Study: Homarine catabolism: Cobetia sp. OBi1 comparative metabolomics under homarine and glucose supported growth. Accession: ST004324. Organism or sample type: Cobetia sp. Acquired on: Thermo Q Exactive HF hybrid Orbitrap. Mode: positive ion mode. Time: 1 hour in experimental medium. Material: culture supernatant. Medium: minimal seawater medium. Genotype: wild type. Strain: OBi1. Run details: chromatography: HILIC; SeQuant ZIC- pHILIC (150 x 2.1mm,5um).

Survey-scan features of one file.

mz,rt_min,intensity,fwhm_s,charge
226.054,3.46,3.0e4,23,-
233.113,3.46,3.0e4,43,-
186.186,3.46,2.9e4,17,-
236.074,3.46,2.8e4,10,-
721.508,3.46,2.6e4,15,-
489.088,3.46,2.2e4,6,-
340.349,3.46,2.0e4,5,-
126.128,3.46,1.9e4,10,-
214.984,3.46,1.9e4,11,-
120.081,3.46,1.8e4,12,-
84.056,3.48,6.3e4,23,-
273.254,3.48,3.7e4,92,-
286.213,3.48,3.1e4,51,-
116.127,3.48,2.9e4,83,-
156.139,3.48,2.7e4,66,-
521.170,3.48,2.6e4,25,-
106.066,3.48,2.4e4,17,-
149.071,3.48,2.4e4,28,-
62.983,3.48,2.2e4,6,-
97.052,3.48,1.9e4,5,-
79.042,3.49,3.3e4,19,-
108.045,3.49,3.2e4,18,-
136.076,3.49,2.6e4,71,-
397.974,3.49,2.2e4,25,-
202.217,3.49,2.1e4,9,-
135.056,3.51,1.3e5,17,-
216.114,3.51,5.9e4,76,-
178.123,3.51,3.5e4,93,-
312.041,3.51,3.1e4,43,-
204.124,3.51,3.0e4,8,-
228.124,3.51,2.3e4,31,-
128.954,3.51,2.3e4,8,-
153.103,3.51,2.3e4,15,-
113.046,3.51,2.2e4,22,-
180.102,3.51,2.0e4,6,-
213.094,3.51,1.9e4,6,-
189.124,3.51,1.9e4,7,-
139.018,3.53,3.2e4,42,-
126.092,3.53,2.6e4,53,-
123.041,3.54,3.2e4,45,-
177.114,3.54,3.0e4,43,-
139.076,3.54,2.4e4,26,-
164.067,3.54,2.1e4,12,-
133.134,3.54,1.9e4,9,-
105.045,3.56,7.8e4,6,-
126.055,3.56,6.7e4,24,-
515.161,3.56,3.3e4,17,-
84.045,3.56,3.1e4,40,-
365.317,3.56,3.0e4,6,-
500.191,3.56,2.4e4,54,-
316.285,3.56,2.3e4,16,-
187.087,3.56,2.0e4,17,-
240.105,3.57,5.1e4,7,-
407.051,3.57,2.6e4,23,-
167.082,3.57,2.4e4,17,-
102.056,3.59,3.2e4,30,-
75.056,3.60,1.5e5,30,-
366.052,3.60,7.9e4,21,-
133.076,3.60,2.5e4,8,-
284.295,3.60,2.1e4,15,-
99.069,3.62,4.9e4,20,-
216.096,3.62,1.8e4,6,-
271.072,3.62,1.8e4,6,-
141.066,3.63,7.4e4,21,-
141.984,3.63,2.9e4,18,-
216.124,3.63,2.8e4,27,-
97.085,3.63,2.7e4,16,-
165.103,3.63,2.4e4,10,-
144.066,3.63,2.1e4,7,-
72.045,3.63,2.1e4,28,-
273.127,3.63,2.0e4,31,-
240.078,3.63,1.9e4,8,-
411.110,3.65,5.3e4,17,-
294.207,3.65,3.1e4,21,-
227.835,3.65,2.8e4,45,-
217.119,3.65,2.7e4,43,-
663.454,3.65,2.5e4,19,-
127.123,3.65,2.3e4,4,-
89.060,3.65,1.9e4,8,-
134.097,3.65,1.8e4,8,-
128.071,3.66,7.5e4,41,-
138.067,3.66,6.2e4,45,-
349.166,3.66,2.9e4,31,-
112.040,3.66,2.7e4,10,-
168.066,3.66,2.5e4,29,-
149.014,3.66,2.5e4,19,-
183.102,3.66,2.1e4,8,-
334.311,3.66,1.9e4,8,-
164.035,3.68,3.5e4,21,-
172.040,3.68,3.1e4,29,-
230.045,3.68,3.1e4,23,-
329.150,3.68,2.7e4,15,-
437.044,3.68,2.6e4,18,-
117.103,3.68,2.6e4,13,-
473.266,3.69,4.2e4,109,-
209.103,3.69,3.1e4,36,-
219.171,3.69,2.5e4,13,-
145.986,3.69,1.9e4,6,-
171.138,3.69,1.8e4,15,-
97.040,3.71,1.4e5,19,-
155.118,3.71,2.9e4,63,-
162.067,3.72,6.6e4,51,-
145.097,3.72,5.4e4,30,-
188.071,3.72,4.4e4,25,-
464.375,3.72,2.4e4,15,-
240.104,3.74,6.0e4,8,-
436.343,3.74,5.4e4,35,-
294.952,3.74,2.4e4,28,-
406.057,3.74,2.1e4,25,-
162.103,3.74,2.1e4,20,-
202.181,3.74,1.9e4,6,-
175.098,3.74,1.8e4,13,-
357.968,3.74,1.8e4,8,-
342.203,3.75,2.3e4,10,-
150.086,3.75,2.1e4,18,-
217.089,3.75,2.0e4,9,-
93.035,3.75,1.9e4,6,-
210.197,3.77,3.2e4,77,-
156.991,3.77,2.7e4,18,-
366.374,3.77,2.2e4,7,-
211.108,3.79,3.1e4,29,-
111.045,3.79,2.6e4,25,-
68.050,3.79,2.1e4,17,-
469.939,3.79,2.0e4,7,-
77.039,3.79,1.8e4,8,-
136.040,3.80,8.5e4,20,-
188.966,3.80,2.5e4,14,-
431.385,3.80,2.4e4,21,-
377.145,3.80,2.4e4,11,-
272.970,3.82,1.3e5,110,-
140.082,3.82,7.4e4,25,-
313.997,3.82,4.4e4,40,-
261.122,3.82,3.1e4,47,-
220.170,3.82,3.0e4,72,-
117.042,3.82,2.6e4,11,-
185.173,3.82,2.4e4,7,-
127.062,3.82,2.4e4,13,-
114.055,3.82,2.2e4,23,-
295.128,3.82,2.2e4,6,-
316.321,3.82,2.1e4,11,-
173.101,3.83,2.3e4,8,-
318.301,3.83,2.2e4,10,-
214.050,3.83,2.1e4,11,-
391.961,3.85,2.9e4,29,-
192.066,3.85,2.4e4,10,-
182.082,3.85,2.0e4,30,-
188.082,3.85,1.9e4,8,-
203.102,3.86,2.9e4,12,-
126.078,3.86,2.8e4,6,-
138.092,3.86,2.7e4,29,-
186.149,3.89,4.1e4,13,-
243.207,3.89,2.4e4,45,-
340.186,3.89,1.9e4,5,-
60.058,3.91,7.2e4,36,-
279.160,3.91,3.3e4,42,-
129.078,3.91,2.4e4,29,-
489.088,3.91,1.8e4,6,-
163.059,3.92,2.4e4,9,-
361.184,3.92,2.0e4,17,-
358.202,3.94,7.6e4,94,1
708.512,3.94,5.2e4,37,-
310.045,3.94,4.2e4,24,-
302.306,3.94,3.6e4,30,-
155.082,3.94,2.9e4,54,-
203.082,3.94,2.8e4,27,-
95.050,3.94,2.7e4,51,-
237.066,3.94,2.4e4,11,-
153.103,3.94,2.3e4,19,-
180.982,3.94,1.9e4,6,-
388.212,3.96,4.4e4,40,-
153.077,3.96,2.9e4,59,-
332.186,3.96,2.5e4,18,-
220.119,3.96,2.3e4,10,-
202.108,3.96,2.1e4,9,-
231.123,3.96,2.0e4,20,-
198.113,3.96,2.0e4,10,-
428.207,3.96,1.9e4,7,-
162.055,3.97,1.6e5,24,-
244.264,3.97,5.3e4,43,-
318.301,3.97,2.3e4,9,-
165.103,3.97,2.2e4,11,-
407.051,3.97,2.1e4,5,-
334.311,3.97,2.1e4,6,-
118.123,3.99,4.7e4,40,-
174.149,3.99,3.6e4,15,-
187.087,3.99,2.2e4,19,-
262.238,3.99,1.9e4,18,-
315.301,4.00,8.7e4,27,-
258.170,4.00,4.6e4,10,-
158.118,4.00,3.8e4,48,-
130.123,4.00,2.4e4,8,-
93.058,4.00,2.0e4,14,-
168.139,4.00,1.8e4,6,-
709.516,4.02,3.1e4,63,-
226.211,4.02,1.9e4,7,-
209.104,4.03,3.6e4,17,-
258.280,4.03,3.2e4,47,-
515.162,4.03,2.6e4,29,-
149.014,4.03,2.2e4,6,-
177.114,4.05,2.2e4,22,-
310.311,4.05,1.8e4,9,-
146.082,4.06,1.4e5,29,-
105.045,4.06,8.5e4,26,-
189.114,4.06,3.2e4,53,-
449.338,4.06,2.8e4,38,-
365.317,4.06,2.7e4,24,-
150.078,4.06,2.7e4,20,-
198.149,4.06,2.5e4,32,-
170.027,4.06,1.8e4,12,-
162.009,4.08,1.9e4,6,-
122.024,4.09,7.6e4,25,-
266.154,4.09,5.0e4,14,-
275.118,4.09,2.9e4,21,-
204.124,4.09,2.4e4,28,-
162.103,4.09,2.1e4,8,-
306.182,4.09,1.8e4,7,-
84.045,4.11,2.0e4,25,-
368.048,4.11,1.9e4,5,-
127.073,4.12,9.4e4,40,-
285.201,4.12,5.2e4,17,-
126.078,4.12,2.8e4,20,-
180.982,4.12,2.0e4,8,-
421.336,4.12,1.8e4,6,-
214.062,4.14,9.8e4,38,-
253.158,4.14,5.6e4,14,-
358.130,4.14,3.8e4,110,-
97.065,4.14,2.6e4,41,-
428.276,4.14,2.5e4,29,-
227.834,4.14,2.4e4,9,-
358.234,4.14,2.3e4,19,-
89.035,4.14,2.1e4,20,-
135.077,4.14,2.0e4,10,-
536.167,4.14,1.9e4,5,-
97.085,4.15,2.6e4,28,-
182.082,4.15,1.9e4,5,-
186.197,4.17,3.0e4,59,-
127.123,4.17,2.7e4,26,-
243.055,4.17,2.0e4,7,-
145.986,4.17,2.0e4,10,-
319.055,4.17,1.8e4,8,-
115.087,4.18,6.4e4,17,-
521.170,4.18,2.8e4,28,-
272.259,4.18,2.4e4,31,-
182.191,4.18,1.8e4,6,-
396.110,4.20,1.2e5,13,-
328.211,4.20,2.7e4,15,-
220.119,4.20,2.1e4,6,-
306.181,4.20,1.9e4,6,-
327.179,4.21,1.9e4,5,-
129.103,4.23,1.1e5,16,-
144.139,4.23,9.1e4,24,-
150.055,4.23,6.9e4,21,-
312.041,4.23,3.7e4,55,-
425.125,4.23,3.5e4,10,-
220.170,4.23,3.4e4,34,-
377.145,4.23,2.9e4,21,-
420.215,4.23,2.8e4,27,-
299.164,4.23,2.6e4,7,-
231.123,4.23,2.5e4,7,-
244.119,4.23,2.3e4,18,-
213.094,4.23,2.0e4,15,-
226.108,4.23,2.0e4,7,-
102.056,4.23,2.0e4,13,-
202.108,4.23,1.8e4,14,-
182.118,4.24,9.3e4,22,-
180.109,4.24,6.8e4,59,-
189.135,4.24,2.8e4,36,-
681.484,4.24,2.3e4,10,-
297.042,4.24,2.2e4,13,-
421.336,4.24,1.8e4,9,-
449.338,4.24,1.8e4,10,-
326.175,4.26,1.5e5,18,-
105.045,4.26,8.1e4,9,-
312.230,4.26,4.6e4,32,-
108.069,4.26,1.8e4,8,-
112.051,4.28,6.1e4,35,-
89.073,4.28,5.8e4,11,-
316.285,4.28,2.4e4,34,-
190.062,4.28,2.2e4,12,-
218.155,4.28,2.0e4,6,-
384.157,4.29,6.4e4,40,-
294.207,4.29,3.2e4,50,-
145.080,4.29,2.3e4,13,-
97.085,4.29,2.1e4,15,-
520.356,4.31,1.5e5,74,-
383.400,4.31,1.3e5,58,-
136.051,4.31,1.1e5,19,-
135.067,4.31,4.8e4,27,-
405.135,4.31,3.5e4,41,-
112.040,4.32,5.9e4,27,-
180.102,4.32,2.9e4,54,-
172.040,4.32,2.6e4,25,-
140.054,4.32,2.3e4,16,-
79.042,4.32,2.1e4,5,-
127.123,4.32,2.0e4,12,-
236.074,4.32,1.9e4,12,-
235.081,4.32,1.8e4,6,-
191.054,4.34,4.2e4,15,-
88.051,4.34,2.4e4,15,-
152.119,4.34,1.9e4,12,-
117.103,4.35,3.1e4,41,-
384.359,4.35,2.8e4,27,-
344.299,4.35,2.4e4,11,-
384.022,4.35,2.1e4,19,-
275.118,4.35,1.9e4,9,-
327.207,4.37,1.3e5,43,-
105.045,4.37,7.3e4,5,-
155.045,4.37,2.5e4,24,-
180.982,4.37,1.9e4,7,-
169.097,4.37,1.9e4,6,-
150.067,4.38,3.6e4,30,-
196.081,4.38,2.0e4,19,-
286.160,4.40,8.4e4,36,-
286.118,4.40,5.1e4,41,-
230.056,4.40,4.1e4,33,-
114.055,4.40,3.0e4,35,-
187.087,4.40,2.4e4,10,-
111.081,4.40,2.2e4,5,-
286.168,4.40,2.1e4,12,-
382.150,4.42,2.8e4,16,-
113.059,4.43,3.2e4,16,-
243.207,4.43,2.6e4,15,-
231.251,4.43,2.3e4,11,-
117.066,4.45,6.6e4,23,-
371.093,4.45,3.2e4,32,-
295.128,4.45,2.3e4,27,-
100.088,4.45,2.0e4,11,-
264.160,4.45,2.0e4,8,-
82.053,4.46,4.5e4,28,-
135.056,4.46,4.4e4,46,-
355.369,4.46,3.2e4,27,-
229.200,4.46,2.4e4,8,-
328.211,4.46,1.8e4,5,-
226.054,4.48,3.1e4,93,-
187.062,4.48,2.7e4,32,-
141.090,4.48,1.8e4,5,-
312.196,4.49,8.4e4,38,-
96.056,4.49,8.2e4,6,-
259.148,4.49,7.9e4,26,-
85.052,4.49,5.6e4,6,-
113.046,4.49,3.9e4,13,-
84.082,4.49,2.8e4,27,-
106.066,4.49,2.3e4,13,-
379.141,4.49,2.2e4,7,-
198.113,4.49,2.0e4,9,-
120.056,4.51,7.8e4,12,-
134.097,4.51,2.7e4,6,-
134.091,4.51,2.6e4,25,-
129.077,4.51,2.6e4,20,-
139.076,4.51,2.4e4,19,-
99.056,4.52,1.4e5,41,-
240.104,4.52,8.7e4,9,-
242.106,4.52,7.7e4,106,-
84.056,4.52,6.2e4,16,-
384.404,4.52,4.0e4,58,-
145.080,4.52,3.8e4,13,-
334.311,4.52,2.8e4,23,-
365.317,4.52,2.7e4,17,-
186.953,4.52,2.2e4,7,-
93.058,4.52,2.1e4,11,-
162.009,4.52,2.1e4,7,-
105.045,4.54,8.5e4,12,-
140.127,4.54,3.9e4,11,-
200.071,4.54,3.6e4,34,-
663.454,4.54,3.5e4,37,-
319.055,4.54,2.9e4,19,-
164.137,4.54,2.4e4,22,-
202.108,4.54,2.2e4,8,-
102.055,4.54,1.8e4,6,-
182.082,4.55,3.0e4,20,-
91.042,4.55,2.8e4,19,-
128.082,4.55,2.6e4,14,-
203.101,4.55,2.4e4,15,-
98.024,4.55,2.0e4,10,-
187.070,4.55,1.9e4,5,-
117.103,4.55,1.9e4,6,-
85.077,4.57,1.5e5,184,-
208.170,4.57,3.5e4,16,-
138.092,4.57,2.3e4,10,-
186.197,4.57,2.2e4,8,-
236.074,4.58,2.8e4,6,-
153.091,4.58,2.1e4,6,-
216.095,4.58,2.0e4,12,-
170.081,4.58,2.0e4,9,-
299.044,4.60,6.7e4,51,-
140.071,4.60,4.9e4,40,-
226.181,4.60,4.8e4,74,-
323.057,4.61,5.0e4,10,-
314.147,4.61,3.5e4,49,-
167.093,4.61,3.2e4,30,-
84.045,4.61,3.0e4,9,-
198.149,4.61,2.3e4,9,-
212.074,4.63,6.4e4,27,-
521.359,4.63,6.3e4,53,-
437.044,4.63,5.2e4,14,-
82.066,4.63,3.6e4,6,-
227.212,4.63,3.2e4,13,-
95.050,4.63,2.5e4,15,-
108.045,4.63,2.5e4,12,-
105.070,4.63,2.0e4,5,-
